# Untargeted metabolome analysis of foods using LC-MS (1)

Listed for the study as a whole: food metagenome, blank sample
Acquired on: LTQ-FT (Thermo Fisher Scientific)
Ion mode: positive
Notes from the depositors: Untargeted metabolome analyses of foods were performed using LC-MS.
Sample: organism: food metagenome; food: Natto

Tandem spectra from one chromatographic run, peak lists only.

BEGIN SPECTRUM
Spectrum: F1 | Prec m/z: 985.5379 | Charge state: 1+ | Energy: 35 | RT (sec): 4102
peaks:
497.540  18 | 499.304  24
511.219  16 | 522.981  41
524.773  20 | 543.125  59
565.392  32 | 591.202  26
624.733  40 | 688.792  28
695.036  14 | 796.475  69
813.390  54 | 846.884  100
856.274  51 | 872.152  51
880.026  44 | 922.571  35
966.846  32
END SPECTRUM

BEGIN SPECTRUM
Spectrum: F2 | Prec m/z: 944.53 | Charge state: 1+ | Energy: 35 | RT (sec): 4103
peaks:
322.822  26 | 441.400  12
491.100  40 | 506.424  10
599.160  55 | 615.517  15
628.472  51 | 701.812  32
720.996  56 | 755.632  24
756.639  18 | 779.153  23
784.790  28 | 798.139  25
827.789  41 | 831.315  100
900.825  31 | 909.846  79
926.471  67 | 929.855  66
935.130  46
END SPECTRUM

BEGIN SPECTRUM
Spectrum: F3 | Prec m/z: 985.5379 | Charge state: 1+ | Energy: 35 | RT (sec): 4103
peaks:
298.204  38 | 413.389  17
422.386  10 | 432.462  32
544.249  22 | 580.548  17
591.641  33 | 655.469  18
677.861  15 | 685.418  23
692.586  18 | 708.608  12
724.453  14 | 727.179  13
739.395  70 | 756.440  37
795.055  18 | 795.682  29
807.620  34 | 820.176  40
824.334  10 | 826.827  10
844.387  39 | 847.573  33
867.598  14 | 879.418  13
880.128  56 | 903.882  12
905.798  12 | 913.019  64
920.712  42 | 924.889  35
925.725  43 | 950.602  20
968.393  100 | 977.668  24
END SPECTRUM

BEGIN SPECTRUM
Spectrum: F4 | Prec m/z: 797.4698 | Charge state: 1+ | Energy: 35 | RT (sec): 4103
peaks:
322.077  6 | 334.338  4
383.725  5 | 406.659  4
423.351  24 | 424.331  28
425.406  34 | 441.200  21
442.336  52 | 443.285  33
578.534  3 | 581.474  4
582.293  6 | 583.541  38
599.278  19 | 600.448  71
601.488  100 | 618.262  24
619.348  11 | 667.312  9
723.504  3 | 733.911  4
763.191  9 | 781.446  7
782.275  9 | 790.469  3
END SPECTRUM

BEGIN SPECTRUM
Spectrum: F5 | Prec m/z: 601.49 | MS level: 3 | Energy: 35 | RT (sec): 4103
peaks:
192.458  6 | 204.382  5
220.285  29 | 249.274  8
256.778  19 | 282.119  8
285.394  12 | 420.499  7
423.559  17 | 424.399  8
425.619  31 | 442.403  9
511.432  6 | 555.705  26
583.642  100
END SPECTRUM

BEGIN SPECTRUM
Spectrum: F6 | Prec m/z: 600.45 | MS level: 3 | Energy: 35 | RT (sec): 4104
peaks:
186.525  18 | 233.244  20
282.202  19 | 366.108  47
420.060  56 | 423.448  57
424.575  48 | 442.472  76
582.280  100 | 582.989  21
END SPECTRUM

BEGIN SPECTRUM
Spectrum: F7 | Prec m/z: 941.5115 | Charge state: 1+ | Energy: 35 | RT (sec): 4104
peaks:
413.283  9 | 456.225  8
497.302  13 | 533.528  56
577.214  22 | 665.807  5
686.965  15 | 701.378  22
739.346  20 | 781.201  13
787.754  25 | 796.728  42
797.494  89 | 812.355  13
849.192  19 | 878.033  27
911.177  12 | 919.757  100
925.572  46
END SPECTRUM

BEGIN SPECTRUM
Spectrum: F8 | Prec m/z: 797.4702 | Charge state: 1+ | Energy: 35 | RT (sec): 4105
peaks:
313.156  3 | 405.289  10
411.498  4 | 423.417  13
424.390  38 | 425.389  33
441.196  35 | 442.299  28
443.352  41 | 460.899  3
522.785  5 | 581.337  3
582.545  12 | 583.463  16
599.322  23 | 600.361  39
601.438  100 | 619.025  31
636.818  5 | 667.194  5
668.396  6 | 763.633  4
END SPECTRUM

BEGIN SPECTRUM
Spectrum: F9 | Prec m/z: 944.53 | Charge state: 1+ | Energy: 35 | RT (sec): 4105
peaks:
303.232  29 | 400.885  11
414.068  16 | 471.538  27
550.537  39 | 551.385  10
578.221  17 | 598.305  100
607.715  61 | 615.952  20
628.533  9 | 647.278  15
712.097  31 | 733.239  12
765.692  19 | 782.525  23
798.425  39 | 801.421  19
821.455  22 | 832.014  59
845.509  66 | 850.497  68
882.860  23 | 888.130  77
888.764  34 | 898.467  16
899.154  21 | 900.112  9
922.209  7 | 926.429  12
932.900  25
END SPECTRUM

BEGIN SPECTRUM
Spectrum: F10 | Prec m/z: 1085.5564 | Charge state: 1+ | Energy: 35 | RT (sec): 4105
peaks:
385.092  9 | 432.441  50
534.740  29 | 614.292  100
670.840  12 | 679.469  22
701.840  37 | 781.197  27
797.683  11 | 806.991  36
900.217  37 | 972.814  31
985.722  16 | 1000.845  20
1007.590  29 | 1010.559  6
1014.711  52 | 1033.742  62
1036.785  33 | 1044.199  20
1067.938  24
END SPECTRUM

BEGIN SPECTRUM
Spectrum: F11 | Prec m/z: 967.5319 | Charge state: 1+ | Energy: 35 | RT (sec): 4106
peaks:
428.356  86 | 454.286  39
455.729  31 | 469.575  89
513.197  59 | 580.334  81
688.153  51 | 689.317  38
719.602  47 | 737.746  31
760.731  43 | 763.709  47
764.479  41 | 765.282  36
787.721  33 | 805.598  86
812.374  55 | 836.759  76
853.806  42 | 868.430  84
891.037  35 | 914.011  100
928.229  83 | 950.026  75
END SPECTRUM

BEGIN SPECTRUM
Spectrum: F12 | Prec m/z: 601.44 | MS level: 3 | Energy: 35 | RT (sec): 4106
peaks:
177.301  9 | 196.027  61
260.996  49 | 272.198  10
282.394  11 | 366.605  55
392.288  11 | 407.855  13
420.292  19 | 425.564  11
426.697  13 | 442.610  14
447.463  17 | 463.350  15
582.527  100 | 583.445  83
END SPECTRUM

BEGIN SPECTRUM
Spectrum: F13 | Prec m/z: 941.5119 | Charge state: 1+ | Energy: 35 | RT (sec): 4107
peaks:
358.046  16 | 421.495  12
451.429  8 | 585.630  31
592.420  23 | 597.042  58
597.690  68 | 603.531  10
614.401  14 | 615.285  22
644.582  30 | 666.521  18
732.409  20 | 740.705  28
760.984  31 | 795.377  12
811.789  11 | 835.419  8
842.192  42 | 866.649  9
887.890  26 | 910.110  100
922.917  6 | 924.715  11
END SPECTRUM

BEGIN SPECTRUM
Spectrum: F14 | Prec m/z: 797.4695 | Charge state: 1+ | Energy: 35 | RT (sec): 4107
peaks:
338.720  4 | 383.456  4
405.092  3 | 406.427  7
423.474  29 | 424.485  24
425.374  33 | 441.342  27
442.323  26 | 443.400  31
581.316  4 | 582.637  10
583.448  22 | 598.763  3
599.413  10 | 600.407  43
601.288  100 | 618.367  5
619.082  15 | 634.574  4
636.724  3
END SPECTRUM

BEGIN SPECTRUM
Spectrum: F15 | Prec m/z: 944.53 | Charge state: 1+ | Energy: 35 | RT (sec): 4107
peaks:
392.403  6 | 522.291  22
560.463  12 | 617.132  63
638.243  44 | 646.462  28
657.431  8 | 663.393  16
665.967  14 | 673.270  16
686.343  13 | 698.608  21
700.387  11 | 711.547  10
754.459  16 | 783.003  20
786.579  18 | 794.383  100
796.447  9 | 797.604  8
798.383  14 | 807.929  16
825.811  20 | 856.630  12
876.565  24 | 877.281  9
878.926  21 | 887.218  93
896.932  13 | 904.391  85
917.717  26 | 926.501  35
927.541  9
END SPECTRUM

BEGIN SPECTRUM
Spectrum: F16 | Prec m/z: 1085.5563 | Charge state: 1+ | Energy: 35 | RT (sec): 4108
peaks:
374.263  9 | 481.184  39
531.273  14 | 716.733  27
854.586  53 | 884.495  11
920.736  9 | 939.496  14
941.723  20 | 963.723  24
967.887  10 | 1049.041  16
1061.367  100 | 1063.205  9
END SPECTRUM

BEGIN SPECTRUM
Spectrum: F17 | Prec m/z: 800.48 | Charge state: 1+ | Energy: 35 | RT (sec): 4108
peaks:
262.234  5 | 263.283  3
285.210  5 | 325.304  5
365.874  5 | 368.336  5
423.432  14 | 424.412  44
425.376  18 | 426.342  11
439.863  6 | 440.993  6
442.379  38 | 443.319  43
444.336  32 | 488.507  6
552.763  3 | 555.403  4
582.461  13 | 583.493  25
584.552  24 | 599.318  17
600.216  55 | 601.378  76
602.364  100 | 618.252  13
619.464  6 | 620.242  14
624.657  4 | 636.621  4
637.546  5 | 728.546  16
758.258  12 | 764.561  8
782.396  6 | 793.915  7
END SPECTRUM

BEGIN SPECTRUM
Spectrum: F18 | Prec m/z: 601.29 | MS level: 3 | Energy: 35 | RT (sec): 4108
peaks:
199.229  5 | 201.191  3
213.179  5 | 214.145  7
218.309  4 | 221.587  4
233.455  10 | 253.288  8
267.332  4 | 288.320  11
297.327  4 | 335.241  3
358.973  7 | 366.340  10
377.181  6 | 390.413  16
407.843  4 | 423.535  13
424.415  26 | 425.401  12
442.507  44 | 443.396  42
446.468  4 | 524.222  4
547.594  4 | 582.397  13
583.594  100
END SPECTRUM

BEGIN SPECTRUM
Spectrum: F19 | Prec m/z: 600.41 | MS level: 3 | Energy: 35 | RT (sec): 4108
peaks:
189.129  38 | 222.022  15
233.273  6 | 250.460  24
277.276  21 | 312.522  20
321.511  17 | 352.350  100
383.552  22 | 384.411  28
406.081  14 | 408.458  20
412.495  47 | 420.201  11
447.202  22 | 582.676  76
END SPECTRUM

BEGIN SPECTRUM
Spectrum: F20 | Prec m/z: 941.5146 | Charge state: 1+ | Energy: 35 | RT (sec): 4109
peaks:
296.365  29 | 394.451  8
411.314  15 | 439.514  31
455.559  11 | 503.278  22
511.316  7 | 523.375  6
597.503  100 | 615.053  36
621.281  15 | 683.969  48
687.149  3 | 713.739  54
716.204  11 | 729.811  14
773.031  32 | 775.983  29
778.861  11 | 786.288  6
795.347  82 | 810.899  13
824.891  28 | 833.177  27
853.508  21 | 877.934  6
905.849  17 | 923.727  16
927.711  38
END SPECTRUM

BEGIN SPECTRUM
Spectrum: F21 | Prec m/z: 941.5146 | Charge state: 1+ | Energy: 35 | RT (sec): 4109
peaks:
420.919  3 | 422.485  6
439.339  34 | 440.323  4
457.443  6 | 549.240  5
590.204  3 | 597.347  50
598.534  29 | 603.048  7
604.314  4 | 615.068  45
616.002  14 | 633.148  12
666.465  5 | 694.550  3
777.329  3 | 778.589  8
779.195  5 | 780.377  4
795.153  100 | 796.356  25
812.548  3 | 819.981  8
876.828  6 | 881.772  3
893.136  6 | 923.977  11
925.879  6
END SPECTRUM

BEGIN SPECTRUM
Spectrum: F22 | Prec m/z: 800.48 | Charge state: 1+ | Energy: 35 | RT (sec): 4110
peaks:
303.701  3 | 406.472  10
423.812  34 | 425.410  24
426.379  21 | 441.135  16
442.448  38 | 443.416  18
444.332  17 | 488.510  4
568.159  4 | 569.355  4
583.451  5 | 584.351  26
595.133  3 | 599.597  6
600.321  37 | 601.316  51
602.324  100 | 619.493  19
620.414  10 | 634.866  3
637.326  4 | 679.162  6
699.159  3 | 735.126  5
742.277  5 | 752.853  3
782.296  5 | 783.309  5
END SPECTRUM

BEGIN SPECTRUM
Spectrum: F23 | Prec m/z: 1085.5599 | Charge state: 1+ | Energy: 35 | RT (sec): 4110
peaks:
371.455  14 | 445.954  34
514.466  17 | 574.228  20
613.126  100 | 653.393  45
688.285  25 | 693.463  37
739.321  13 | 753.984  18
805.374  54 | 836.707  19
842.738  28 | 848.969  30
891.129  28 | 923.857  30
937.443  17 | 956.676  50
984.720  60 | 989.278  61
1011.713  10 | 1041.841  50
1052.936  14 | 1066.236  55
1067.977  18
END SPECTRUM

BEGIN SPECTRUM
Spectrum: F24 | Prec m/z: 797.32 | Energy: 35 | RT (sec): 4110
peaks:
405.428  8 | 423.415  49
441.353  59 | 581.331  20
599.340  100 | 617.185  12
END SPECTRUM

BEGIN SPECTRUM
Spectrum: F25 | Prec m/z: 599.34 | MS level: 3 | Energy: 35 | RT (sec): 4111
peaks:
187.290  4 | 203.078  6
215.164  6 | 229.321  4
247.207  5 | 311.512  4
329.342  4 | 351.004  15
363.366  3 | 365.211  5
379.391  8 | 391.312  5
405.480  16 | 411.504  3
419.393  5 | 423.428  97
425.286  6 | 441.375  34
545.639  4 | 563.435  6
581.498  100
END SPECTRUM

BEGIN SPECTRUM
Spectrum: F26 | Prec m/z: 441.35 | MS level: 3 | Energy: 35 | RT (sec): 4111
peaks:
195.198  5 | 217.047  3
247.228  9 | 273.307  8
343.250  4 | 365.437  3
369.353  5 | 405.477  12
411.507  3 | 423.449  100
END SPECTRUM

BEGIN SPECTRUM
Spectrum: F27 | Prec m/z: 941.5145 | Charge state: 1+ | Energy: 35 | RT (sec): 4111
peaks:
305.092  8 | 402.131  4
420.979  26 | 439.226  60
566.437  5 | 567.341  14
579.406  20 | 597.260  83
603.286  35 | 614.146  6
615.362  34 | 640.462  8
690.505  6 | 697.154  8
701.358  5 | 777.624  7
779.043  18 | 794.381  31
795.357  100 | 808.675  13
811.742  11 | 822.533  4
829.985  8 | 853.251  16
883.163  4 | 923.033  43
END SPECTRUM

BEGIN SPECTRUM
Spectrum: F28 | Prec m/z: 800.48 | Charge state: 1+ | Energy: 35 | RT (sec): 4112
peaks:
303.800  5 | 333.391  11
341.381  4 | 424.332  48
425.482  29 | 426.363  20
441.289  11 | 442.424  34
443.484  36 | 486.372  14
510.254  15 | 556.264  5
582.631  16 | 583.565  5
584.391  3 | 599.120  5
600.488  10 | 602.300  100
603.427  7 | 618.262  15
618.882  10 | 638.225  3
656.035  10 | 668.618  6
669.523  7 | 701.617  10
782.722  6 | 791.586  35
END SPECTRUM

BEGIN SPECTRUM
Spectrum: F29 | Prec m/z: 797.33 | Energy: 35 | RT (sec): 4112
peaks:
405.408  7 | 423.333  50
440.802  8 | 441.449  49
581.470  24 | 598.810  8
599.420  100 | 617.001  15
END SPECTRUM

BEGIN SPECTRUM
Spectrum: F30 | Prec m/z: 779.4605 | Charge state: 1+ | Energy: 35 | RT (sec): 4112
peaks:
255.058  15 | 257.319  12
271.317  5 | 283.133  7
323.332  3 | 362.259  11
365.002  12 | 388.279  8
405.471  60 | 407.378  6
423.472  100 | 451.195  7
457.346  12 | 581.363  91
599.011  87 | 599.678  28
671.484  3 | 714.258  17
729.296  21 | 735.676  8
761.317  11
END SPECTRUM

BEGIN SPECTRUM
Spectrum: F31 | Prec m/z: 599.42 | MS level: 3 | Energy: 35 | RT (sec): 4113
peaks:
189.156  6 | 199.074  4
215.331  6 | 217.214  6
229.300  3 | 247.005  4
269.462  3 | 271.522  3
295.027  3 | 303.058  5
351.245  4 | 365.095  10
367.325  4 | 379.363  7
383.470  7 | 405.385  23
417.368  3 | 421.430  6
423.353  69 | 441.455  29
506.320  3 | 563.377  5
581.446  100
END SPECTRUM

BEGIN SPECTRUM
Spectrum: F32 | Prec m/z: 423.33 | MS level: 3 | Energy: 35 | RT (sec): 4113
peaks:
121.195  6 | 147.106  6
159.196  6 | 161.068  8
175.336  14 | 177.026  9
185.219  12 | 186.927  13
191.270  7 | 201.229  7
203.089  28 | 205.259  12
213.316  7 | 215.407  7
217.225  44 | 219.122  16
233.190  9 | 243.126  15
253.690  7 | 257.528  12
259.168  7 | 267.243  15
269.272  18 | 271.326  10
273.331  10 | 281.363  11
285.252  9 | 297.389  8
309.168  5 | 311.207  17
313.370  15 | 329.408  13
349.803  8 | 351.489  8
365.402  11 | 405.356  100
END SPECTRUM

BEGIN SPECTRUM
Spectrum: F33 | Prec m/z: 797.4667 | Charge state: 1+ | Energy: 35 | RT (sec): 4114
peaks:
365.280  4 | 405.437  6
423.341  46 | 441.376  58
581.512  20 | 599.320  100
617.003  16
END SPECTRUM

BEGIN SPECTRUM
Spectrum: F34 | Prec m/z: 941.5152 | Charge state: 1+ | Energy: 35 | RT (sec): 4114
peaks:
421.362  11 | 555.944  16
596.455  17 | 642.166  18
666.375  30 | 754.457  32
771.881  31 | 774.138  22
777.800  34 | 779.295  34
782.264  48 | 785.478  100
796.391  30 | 826.664  20
837.417  21 | 859.958  52
865.269  61
END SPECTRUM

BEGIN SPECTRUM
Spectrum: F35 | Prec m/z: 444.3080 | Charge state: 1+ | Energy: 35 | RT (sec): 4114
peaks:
287.308  6 | 301.369  17
313.226  16 | 327.240  45
398.340  36 | 426.236  100
END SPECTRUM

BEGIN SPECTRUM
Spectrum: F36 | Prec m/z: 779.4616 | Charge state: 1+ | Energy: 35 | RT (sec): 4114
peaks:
285.275  33 | 405.274  18
409.206  13 | 423.449  90
499.857  18 | 581.161  100
581.810  11 | 599.710  19
648.324  41 | 733.852  5
END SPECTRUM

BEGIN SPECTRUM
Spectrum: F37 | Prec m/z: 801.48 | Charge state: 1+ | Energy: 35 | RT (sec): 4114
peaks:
231.109  9 | 247.157  8
255.838  4 | 313.939  3
340.908  7 | 383.181  12
404.785  6 | 406.191  6
423.369  18 | 424.167  24
425.524  33 | 426.507  21
427.765  6 | 441.433  25
442.298  37 | 443.282  41
444.505  26 | 445.435  14
583.459  20 | 584.375  20
585.388  27 | 600.743  57
601.478  93 | 602.460  100
603.472  97 | 618.055  8
619.207  4 | 620.321  25
622.354  6 | 636.195  6
669.480  4 | 765.644  7
773.172  14 | 782.818  10
END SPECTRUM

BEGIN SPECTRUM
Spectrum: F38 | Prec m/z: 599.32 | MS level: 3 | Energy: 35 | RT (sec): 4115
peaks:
187.190  4 | 215.151  3
227.132  4 | 247.189  8
255.138  5 | 257.319  4
297.477  4 | 323.307  3
331.264  3 | 350.508  4
351.379  9 | 363.371  5
365.054  7 | 379.225  9
405.351  29 | 423.344  70
441.352  48 | 581.491  100
END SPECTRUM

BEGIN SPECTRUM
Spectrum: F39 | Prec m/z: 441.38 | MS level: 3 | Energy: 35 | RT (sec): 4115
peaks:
195.179  6 | 202.907  6
207.099  6 | 215.120  4
261.324  11 | 383.308  6
405.442  6 | 411.286  3
423.356  100
END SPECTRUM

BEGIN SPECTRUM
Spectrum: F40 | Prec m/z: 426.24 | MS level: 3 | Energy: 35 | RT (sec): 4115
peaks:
268.204  11 | 286.184  59
300.265  3 | 327.430  6
380.256  29 | 398.229  100
408.239  11
END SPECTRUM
